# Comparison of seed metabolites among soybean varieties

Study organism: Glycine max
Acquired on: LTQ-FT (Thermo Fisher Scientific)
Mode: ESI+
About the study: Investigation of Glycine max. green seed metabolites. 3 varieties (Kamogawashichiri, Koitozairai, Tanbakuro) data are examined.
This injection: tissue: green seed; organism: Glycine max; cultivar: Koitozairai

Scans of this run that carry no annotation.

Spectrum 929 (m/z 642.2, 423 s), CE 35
ProductMz	Rel. Int.
624.4	509
623.3	1576
514.3	557
513.2	1542
512.2	8695
494.2	448
423.2	315
385.3	951
384.2	1756
383.2	9999

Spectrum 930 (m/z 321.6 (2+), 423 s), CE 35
ProductMz	Rel. Int.
513.2	947
512.2	3618
423.3	793
384.2	1183
383.2	6611
313.4	1093
312.5	3361
304.2	646
289.8	1489
256.8	7128
233.2	784
193.1	9999
176.1	956
130.1	5595

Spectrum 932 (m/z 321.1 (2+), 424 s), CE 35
ProductMz	Rel. Int.
512.2	2303
384.2	546
383.2	3601
312.6	1769
304.3	562
289.7	881
257.7	607
256.8	4170
233.2	487
193.1	9999
176.2	1247
175.1	415
158.1	876
130.1	3452

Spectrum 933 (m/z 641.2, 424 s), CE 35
ProductMz	Rel. Int.
624.3	476
623.3	1743
513.3	1033
512.2	6484
494.2	392
423.2	406
384.3	1516
383.2	9999
225.1	233

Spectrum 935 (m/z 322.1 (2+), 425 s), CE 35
ProductMz	Rel. Int.
512.2	1147
385.2	294
384.1	300
383.2	1766
312.5	972
304.2	780
289.9	399
256.7	2119
233.1	326
194.1	768
193.1	9999
176.1	1089
158.1	690
130.1	1492

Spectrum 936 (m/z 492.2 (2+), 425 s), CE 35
ProductMz	Rel. Int.
642.3	998
641.2	6796
512.3	279
383.3	215
330.1	242
325.0	706
321.3	9999
289.0	565

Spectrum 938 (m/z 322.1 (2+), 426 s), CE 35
ProductMz	Rel. Int.
513.2	218
512.2	658
383.2	918
312.5	618
304.3	597
289.7	224
256.9	1395
233.2	454
194.1	742
193.1	9999
176.2	1308
175.1	246
158.1	626
130.2	950

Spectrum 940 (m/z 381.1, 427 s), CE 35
ProductMz	Rel. Int.
336.1	327
314.0	998
312.9	1461
312.0	9999

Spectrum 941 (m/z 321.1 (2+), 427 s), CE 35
ProductMz	Rel. Int.
512.3	494
383.2	892
312.6	495
304.2	818
256.8	925
233.1	551
193.1	9999
176.2	1339
175.1	306
158.1	904
130.1	729

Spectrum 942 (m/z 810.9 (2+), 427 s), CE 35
ProductMz	Rel. Int.
1221.7	974
1166.6	666
1165.6	1168
1164.6	2341
1065.6	738
793.2	730
788.1	1496
737.6	1878
736.7	9999
722.8	1965
681.0	1356
680.1	5561
666.5	948
665.9	1092

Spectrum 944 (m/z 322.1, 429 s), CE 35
ProductMz	Rel. Int.
312.8	318
304.3	734
256.7	731
233.1	475
194.2	614
193.1	9999
176.1	1241
175.1	252
158.1	494
130.1	511

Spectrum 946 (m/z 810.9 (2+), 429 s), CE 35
ProductMz	Rel. Int.
1222.6	439
1221.7	870
1165.7	1089
1164.6	1758
1065.5	986
794.1	471
793.3	558
788.1	1222
737.5	1736
736.7	9999
722.6	1560
681.1	640
680.1	5405
666.1	1407

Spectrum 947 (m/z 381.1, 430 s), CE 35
ProductMz	Rel. Int.
336.1	441
314.1	887
313.0	1433
312.0	9999

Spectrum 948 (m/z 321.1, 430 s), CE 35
ProductMz	Rel. Int.
312.5	251
304.2	638
256.7	519
233.2	539
193.1	9999
176.1	1351
175.2	313
158.0	693
130.2	416

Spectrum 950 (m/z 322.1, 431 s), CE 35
ProductMz	Rel. Int.
304.1	527
256.7	382
233.2	490
194.1	660
193.1	9999
176.1	975
175.2	328
158.1	534
130.1	318

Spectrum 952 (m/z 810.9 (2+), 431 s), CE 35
ProductMz	Rel. Int.
1222.7	731
1221.7	1045
1165.7	1196
1164.6	1745
1065.5	998
788.7	1043
787.9	1110
737.7	2055
736.6	9999
727.8	691
722.7	1758
681.2	1401
680.2	6845
666.1	1748

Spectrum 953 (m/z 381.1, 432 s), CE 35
ProductMz	Rel. Int.
336.1	352
314.1	935
313.0	1474
311.9	9999

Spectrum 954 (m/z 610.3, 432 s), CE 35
ProductMz	Rel. Int.
578.3	798
577.3	2082
450.2	554
449.2	2214
448.2	9999
436.3	1276
398.2	2639
397.3	9569
396.6	1355
368.2	1492
366.3	607
365.2	1352
236.1	837
195.1	1633

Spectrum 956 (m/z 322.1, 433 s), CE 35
ProductMz	Rel. Int.
304.2	516
256.6	240
233.1	388
194.2	755
193.1	9999
176.1	1073
175.2	247
158.1	606
130.1	224

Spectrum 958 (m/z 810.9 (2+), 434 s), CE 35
ProductMz	Rel. Int.
1222.7	1174
1221.6	1566
1166.6	1177
1165.6	2434
1164.7	2959
1065.7	1479
788.1	2705
737.1	9999
736.4	9823
722.6	2995
680.5	5307
679.9	4990
666.8	1224
665.9	2190

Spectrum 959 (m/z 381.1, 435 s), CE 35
ProductMz	Rel. Int.
314.1	1008
313.0	1188
311.9	9999

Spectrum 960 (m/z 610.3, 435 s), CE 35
ProductMz	Rel. Int.
578.4	712
577.3	2408
449.3	2167
448.3	9545
437.2	388
436.2	1362
398.3	2459
397.2	9999
395.5	378
368.2	1176
366.3	375
365.3	1184
236.4	759
195.1	1394

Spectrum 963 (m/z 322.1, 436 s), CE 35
ProductMz	Rel. Int.
304.1	647
233.1	415
194.2	735
193.1	9999
176.2	1076
175.2	390
158.1	646

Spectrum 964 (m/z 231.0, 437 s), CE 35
ProductMz	Rel. Int.
213.1	2536
212.2	2363
207.8	686
189.2	621
186.2	1977
185.2	802
170.1	1105
144.1	745
143.2	1431
142.2	9999
126.1	572
124.2	1743
114.1	901
70.2	2037

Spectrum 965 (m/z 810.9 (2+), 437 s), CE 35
ProductMz	Rel. Int.
1221.6	1266
1165.7	1308
1164.6	2118
1066.5	695
1065.6	1323
793.6	792
788.3	2304
737.6	2158
736.6	9999
727.6	631
722.7	1138
680.6	3994
679.9	4199
666.1	1804

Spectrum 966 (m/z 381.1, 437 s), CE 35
ProductMz	Rel. Int.
314.1	994
313.0	1195
311.9	9999
310.1	339

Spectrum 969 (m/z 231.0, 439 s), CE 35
ProductMz	Rel. Int.
213.1	2160
212.2	4604
186.1	5961
174.5	1478
170.3	1699
157.1	1531
151.9	1189
150.3	1673
143.2	3103
142.2	9999
126.2	728
123.7	1706
114.2	3498
70.2	1000

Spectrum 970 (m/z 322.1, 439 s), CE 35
ProductMz	Rel. Int.
304.2	657
233.2	485
194.2	696
193.1	9999
176.0	1224
175.1	291
158.1	584

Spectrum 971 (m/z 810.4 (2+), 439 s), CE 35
ProductMz	Rel. Int.
1221.6	955
1165.7	1171
1164.6	2009
1065.6	986
793.3	708
788.8	958
788.0	1196
737.5	1047
736.6	9999
723.2	597
722.5	1299
681.2	922
680.2	5771
666.2	1617

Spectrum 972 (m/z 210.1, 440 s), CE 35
ProductMz	Rel. Int.
193.9	427
192.9	9999
175.0	732

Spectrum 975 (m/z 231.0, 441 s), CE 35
ProductMz	Rel. Int.
214.1	887
212.2	3003
187.4	920
186.3	6371
185.1	1433
174.1	1090
172.1	834
170.1	2785
143.3	4365
142.2	9999
101.2	1128
88.1	1376
86.0	912
70.1	3518

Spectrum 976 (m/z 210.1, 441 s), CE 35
ProductMz	Rel. Int.
194.1	493
193.0	9999
175.1	678

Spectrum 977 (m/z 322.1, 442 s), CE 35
ProductMz	Rel. Int.
304.1	542
233.1	453
194.1	571
193.1	9999
176.1	1200
175.1	312
158.1	662

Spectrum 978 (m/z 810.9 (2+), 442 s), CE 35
ProductMz	Rel. Int.
1221.6	842
1165.7	1346
1164.6	1697
1066.6	458
1065.6	635
793.1	1003
789.1	631
788.1	1639
737.5	2286
736.6	9999
722.7	1588
681.2	1389
680.1	5205
666.1	1922

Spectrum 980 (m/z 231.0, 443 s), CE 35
ProductMz	Rel. Int.
214.0	1420
213.2	1832
212.2	3152
204.2	820
188.2	679
186.6	1402
185.8	2956
184.3	471
170.0	1367
157.1	472
143.2	678
142.2	9999
126.2	1196
70.2	2671

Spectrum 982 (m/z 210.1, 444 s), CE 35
ProductMz	Rel. Int.
194.0	447
193.0	9999
175.0	696

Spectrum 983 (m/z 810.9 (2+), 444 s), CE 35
ProductMz	Rel. Int.
1222.8	657
1221.7	826
1165.8	1111
1164.6	2389
1065.5	695
788.2	2044
737.7	1853
736.6	9999
727.7	661
722.6	1568
681.1	1272
680.1	6137
666.9	600
666.1	1305

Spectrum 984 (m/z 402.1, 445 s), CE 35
ProductMz	Rel. Int.
385.3	1557
384.6	1080
383.3	309
366.9	3598
307.2	501
302.4	477
243.0	325
240.5	880
227.9	375
210.1	3296
205.2	9999
181.3	797
175.4	289
137.1	395

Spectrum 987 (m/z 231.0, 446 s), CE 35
ProductMz	Rel. Int.
221.6	944
213.1	1645
212.1	3576
194.2	606
188.9	705
186.2	4926
171.1	1755
170.0	866
146.0	658
143.0	1211
142.2	9999
126.3	536
103.9	515
70.2	2264

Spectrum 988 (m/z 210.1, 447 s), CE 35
ProductMz	Rel. Int.
194.1	446
193.0	9999
175.0	735

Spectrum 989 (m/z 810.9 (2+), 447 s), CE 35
ProductMz	Rel. Int.
1221.6	789
1165.6	853
1164.5	1961
1065.5	943
793.6	1120
789.1	582
788.1	1455
737.6	1484
736.6	9999
723.0	835
722.4	722
681.1	1063
680.1	5634
666.1	2127

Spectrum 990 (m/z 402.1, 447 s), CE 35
ProductMz	Rel. Int.
385.2	1352
384.1	1280
371.8	981
366.7	1282
352.4	783
324.2	1551
304.5	1149
302.4	1129
294.6	892
258.9	865
240.3	1065
228.4	1732
210.2	3481
205.1	9999

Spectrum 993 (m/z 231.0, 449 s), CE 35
ProductMz	Rel. Int.
220.5	1705
213.1	1010
212.3	6791
187.3	1861
186.3	9999
185.2	947
184.3	1629
157.2	1416
143.2	1606
142.2	7353
115.1	1339
86.1	1152
71.1	1109
70.2	1020

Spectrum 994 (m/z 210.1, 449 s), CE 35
ProductMz	Rel. Int.
194.1	456
193.0	9999
175.1	748

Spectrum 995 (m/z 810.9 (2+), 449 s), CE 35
ProductMz	Rel. Int.
1221.7	970
1166.6	699
1165.5	1369
1164.6	1813
1065.5	1006
793.3	909
788.1	1954
737.6	2344
736.6	9999
727.7	582
722.8	1764
680.9	989
680.1	6088
666.0	1821

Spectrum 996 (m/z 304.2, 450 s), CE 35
ProductMz	Rel. Int.
286.1	843
215.1	736
176.1	713
175.1	9999
157.1	316

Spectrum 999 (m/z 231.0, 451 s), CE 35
ProductMz	Rel. Int.
213.2	9452
212.1	5356
203.9	1015
194.1	4199
189.9	1169
186.1	9999
173.2	1870
170.1	4006
168.2	1329
142.2	9174
110.2	1185
106.9	1211
74.1	1198
70.2	1391

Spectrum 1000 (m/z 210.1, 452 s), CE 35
ProductMz	Rel. Int.
194.1	406
193.0	9999
175.0	700

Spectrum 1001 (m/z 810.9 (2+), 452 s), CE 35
ProductMz	Rel. Int.
1221.7	880
1165.7	975
1164.6	1881
1065.6	840
793.1	685
789.1	655
788.1	1391
737.6	975
736.7	9999
722.6	1166
681.1	889
680.5	2118
679.9	2558
666.2	1858

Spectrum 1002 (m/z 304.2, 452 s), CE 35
ProductMz	Rel. Int.
286.2	871
215.2	634
176.2	729
175.2	9999
157.2	301

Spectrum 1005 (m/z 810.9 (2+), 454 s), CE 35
ProductMz	Rel. Int.
1221.6	742
1165.6	1140
1164.6	1797
1066.5	757
1065.6	961
994.5	614
793.4	1188
788.1	1609
737.6	2373
736.6	9999
722.6	1794
681.2	1170
680.1	6616
666.1	2019

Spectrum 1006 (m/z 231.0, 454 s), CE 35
ProductMz	Rel. Int.
214.3	2323
213.2	3672
212.2	5190
194.4	3896
186.3	8437
185.2	1667
184.4	1208
173.4	1559
148.0	1474
147.1	1448
142.2	9999
131.2	1357
130.0	1348
127.1	2578

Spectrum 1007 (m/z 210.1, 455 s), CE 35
ProductMz	Rel. Int.
194.0	314
193.0	9999
175.0	745

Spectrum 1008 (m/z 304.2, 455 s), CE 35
ProductMz	Rel. Int.
286.1	721
215.1	841
176.2	525
175.2	9999
157.2	377

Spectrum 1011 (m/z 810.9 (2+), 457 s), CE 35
ProductMz	Rel. Int.
1221.7	977
1165.7	1124
1164.6	1941
1065.6	803
793.7	610
788.1	1864
737.7	1423
736.7	9999
728.2	928
723.2	868
722.4	697
681.1	1380
680.1	5039
666.2	1637

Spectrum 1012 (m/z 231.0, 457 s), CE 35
ProductMz	Rel. Int.
214.2	2038
213.2	3310
212.4	3899
199.2	821
187.3	1383
186.2	7651
172.2	1180
170.0	748
155.2	1091
142.1	9999
140.0	823
130.2	945
129.2	919
70.1	1886

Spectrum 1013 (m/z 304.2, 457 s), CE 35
ProductMz	Rel. Int.
286.2	766
215.2	705
176.1	666
175.1	9999
157.2	353
90.1	230

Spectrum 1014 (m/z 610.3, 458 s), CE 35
ProductMz	Rel. Int.
578.4	759
577.3	2170
449.3	2314
448.3	9198
436.2	1306
399.3	327
398.3	2499
397.3	9999
395.3	419
368.3	1277
366.3	454
365.3	983
236.2	807
195.1	1809

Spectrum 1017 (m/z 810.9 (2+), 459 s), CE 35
ProductMz	Rel. Int.
1222.7	1208
1221.6	1352
1165.6	1747
1164.6	2944
1065.6	1249
793.6	943
788.1	2942
737.1	8661
736.3	9013
722.7	2553
681.1	1516
680.1	9999
667.0	1088
666.1	2196

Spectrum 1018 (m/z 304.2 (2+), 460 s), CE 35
ProductMz	Rel. Int.
286.2	941
215.2	778
176.2	829
175.1	9999
157.1	361
90.2	203

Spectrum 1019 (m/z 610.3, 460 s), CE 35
ProductMz	Rel. Int.
592.3	347
578.3	779
577.3	2351
450.4	414
449.2	1830
448.2	9345
436.2	1257
398.3	2558
397.3	9999
368.3	1114
366.3	525
365.3	1147
236.3	887
195.1	1355

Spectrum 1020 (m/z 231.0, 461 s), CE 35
ProductMz	Rel. Int.
214.2	1276
213.4	2158
212.3	7904
199.3	1642
187.1	2302
186.1	9999
185.3	1676
184.0	1715
182.5	1294
148.1	1766
142.1	7426
130.0	1066
113.7	1201
105.1	1359

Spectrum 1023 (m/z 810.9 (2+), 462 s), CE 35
ProductMz	Rel. Int.
1221.7	696
1165.6	1033
1164.7	1535
1065.5	850
994.6	490
793.4	906
788.6	1133
787.9	682
736.8	9999
723.1	737
722.4	734
680.9	914
680.1	5029
666.2	1765

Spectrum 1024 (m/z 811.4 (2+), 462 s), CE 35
ProductMz	Rel. Int.
1221.7	629
1165.7	1179
1164.5	1900
1065.6	755
994.4	813
793.4	881
788.1	1229
737.6	1640
736.6	9999
722.7	1860
681.0	1504
680.1	4758
667.0	676
666.1	1659

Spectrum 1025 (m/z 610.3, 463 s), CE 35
ProductMz	Rel. Int.
578.4	750
577.4	2331
450.4	363
449.2	2027
448.3	9999
436.3	966
399.3	389
398.3	2505
397.2	9276
396.3	638
368.3	998
365.2	1157
236.2	726
195.2	1435

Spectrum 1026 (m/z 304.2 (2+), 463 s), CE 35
ProductMz	Rel. Int.
286.2	783
215.2	711
176.2	622
175.2	9999
157.3	327
90.2	245

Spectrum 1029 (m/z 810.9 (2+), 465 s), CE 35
ProductMz	Rel. Int.
1221.6	835
1165.7	1167
1164.6	2060
1065.6	753
994.5	550
793.2	784
788.2	1911
737.6	1832
736.6	9999
722.7	1351
681.1	1410
680.1	6005
666.6	854
665.9	841

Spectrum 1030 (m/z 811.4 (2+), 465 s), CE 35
ProductMz	Rel. Int.
1222.7	1001
1221.6	726
1165.6	1842
1164.6	2829
1065.6	1322
788.1	1880
737.3	8710
736.5	9999
727.6	963
723.1	1545
722.4	1175
681.1	1527
680.1	7494
666.1	1719

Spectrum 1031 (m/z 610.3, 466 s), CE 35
ProductMz	Rel. Int.
592.5	458
578.4	714
577.3	2571
449.3	2617
448.3	9350
436.3	1194
399.3	413
398.3	2517
397.3	9999
396.6	798
368.3	1194
365.2	1411
236.3	674
195.1	1656

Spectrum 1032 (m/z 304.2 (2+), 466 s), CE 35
ProductMz	Rel. Int.
286.2	909
215.2	742
176.2	784
175.1	9999
157.2	327

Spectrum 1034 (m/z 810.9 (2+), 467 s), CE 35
ProductMz	Rel. Int.
1222.6	569
1221.7	824
1165.6	1092
1164.6	1975
1065.6	1102
994.6	654
793.3	778
788.2	1395
737.6	1828
736.6	9999
722.7	1082
681.2	1225
680.1	6733
666.2	1582

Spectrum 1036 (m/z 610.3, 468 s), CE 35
ProductMz	Rel. Int.
578.4	738
577.3	3034
450.2	490
449.3	2778
448.2	9999
436.2	1686
398.4	2502
397.3	9921
396.6	1095
368.4	1405
365.3	1286
236.3	706
195.1	1772
174.2	513

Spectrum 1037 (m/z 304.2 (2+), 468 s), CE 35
ProductMz	Rel. Int.
286.2	876
215.2	762
176.2	654
175.2	9999
157.2	397

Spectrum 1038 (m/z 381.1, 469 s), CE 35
ProductMz	Rel. Int.
314.0	1019
313.0	1301
312.0	9999

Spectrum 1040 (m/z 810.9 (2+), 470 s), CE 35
ProductMz	Rel. Int.
1221.6	866
1165.6	1095
1164.6	1567
1065.5	823
793.2	855
788.2	1522
737.6	1629
736.7	9999
727.7	651
722.6	1429
681.0	1167
680.1	4831
666.5	828
665.8	980

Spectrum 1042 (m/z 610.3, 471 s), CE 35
ProductMz	Rel. Int.
578.3	685
577.3	2522
450.3	413
449.3	2124
448.2	9999
436.2	1184
398.3	2427
397.3	8959
396.6	1020
368.2	1203
366.3	436
365.4	1100
236.2	957
195.2	1738

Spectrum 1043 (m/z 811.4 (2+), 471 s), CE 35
ProductMz	Rel. Int.
1221.7	772
1166.6	567
1165.5	1049
1164.6	1803
1065.5	980
788.6	1268
787.9	866
737.6	2300
736.6	9999
727.7	518
722.7	989
681.2	1421
680.1	5678
666.1	1488

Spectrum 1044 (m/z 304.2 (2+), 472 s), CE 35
ProductMz	Rel. Int.
286.2	925
215.2	764
176.2	874
175.1	9999
157.2	325
90.0	215

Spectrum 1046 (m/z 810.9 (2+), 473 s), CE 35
ProductMz	Rel. Int.
1221.7	804
1165.7	1213
1164.6	1938
1066.5	759
1065.4	844
794.1	799
788.7	1401
787.9	809
737.7	1722
736.7	9999
723.0	989
681.1	1305
680.1	5444
666.1	2019

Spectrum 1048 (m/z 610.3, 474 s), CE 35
ProductMz	Rel. Int.
578.5	790
577.4	2322
450.3	560
449.3	2308
448.2	9999
436.1	1507
398.3	2086
397.3	9804
369.3	379
368.3	1122
366.3	576
365.2	1398
236.3	656
195.1	1822

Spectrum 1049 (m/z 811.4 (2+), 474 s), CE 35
ProductMz	Rel. Int.
1221.6	876
1165.6	1036
1164.7	1838
1065.6	911
994.6	575
793.4	840
788.7	1149
787.9	994
737.6	1921
736.6	9999
722.7	1249
681.1	1158
680.1	5219
666.2	1305

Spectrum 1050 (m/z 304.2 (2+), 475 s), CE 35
ProductMz	Rel. Int.
286.1	740
215.2	626
176.1	778
175.2	9999
157.2	250

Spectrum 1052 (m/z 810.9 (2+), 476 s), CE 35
ProductMz	Rel. Int.
1222.6	754
1221.7	954
1165.6	1382
1164.6	1983
1065.5	997
793.3	806
788.5	1326
787.9	893
737.6	2243
736.6	9999
722.6	2035
681.1	1431
680.1	6484
666.1	1927

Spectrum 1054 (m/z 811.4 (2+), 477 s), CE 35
ProductMz	Rel. Int.
1221.6	1076
1165.6	1006
1164.6	1940
1065.6	787
793.4	1069
788.6	855
787.9	867
737.6	2096
736.7	9999
727.7	687
722.7	1233
681.1	1180
680.1	6108
666.2	1505

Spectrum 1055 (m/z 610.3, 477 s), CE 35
ProductMz	Rel. Int.
578.2	636
577.3	2291
449.2	1830
448.3	9359
437.3	451
436.3	1476
399.3	420
398.3	2688
397.2	9999
368.3	743
366.3	686
365.3	1229
236.2	779
195.1	1200

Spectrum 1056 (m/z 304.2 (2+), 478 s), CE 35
ProductMz	Rel. Int.
286.1	779
215.2	734
176.2	781
175.2	9999
157.2	348

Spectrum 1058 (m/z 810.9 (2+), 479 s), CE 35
ProductMz	Rel. Int.
1222.7	1166
1221.7	1139
1165.6	1800
1164.6	2859
1065.6	1852
793.6	1216
788.2	2182
737.1	9359
736.3	9999
723.2	1460
722.5	1225
681.1	2048
680.1	9408
666.1	2375

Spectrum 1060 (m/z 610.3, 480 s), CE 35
ProductMz	Rel. Int.
578.3	764
577.3	2326
449.4	2135
448.3	9999
436.2	1326
398.3	2344
397.3	8402
396.6	1243
395.3	413
368.2	1037
366.4	415
365.2	1410
236.1	934
195.1	1493

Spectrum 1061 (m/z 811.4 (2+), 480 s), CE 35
ProductMz	Rel. Int.
1221.6	1122
1165.7	2256
1164.6	2580
1065.6	1034
793.3	984
789.2	1036
788.2	2842
737.2	9999
736.4	8471
723.2	1274
722.5	1373
680.9	1621
680.1	8485
666.2	2336

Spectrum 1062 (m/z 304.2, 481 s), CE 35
ProductMz	Rel. Int.
286.2	699
215.1	841
176.2	668
175.2	9999
157.2	276
90.1	217

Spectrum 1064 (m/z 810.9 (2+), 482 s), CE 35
ProductMz	Rel. Int.
1221.6	846
1165.6	1107
1164.6	1660
1065.6	793
793.4	918
788.1	1677
737.6	1655
736.6	9999
727.7	599
722.7	1643
681.1	1362
680.1	6235
666.6	968
665.9	920
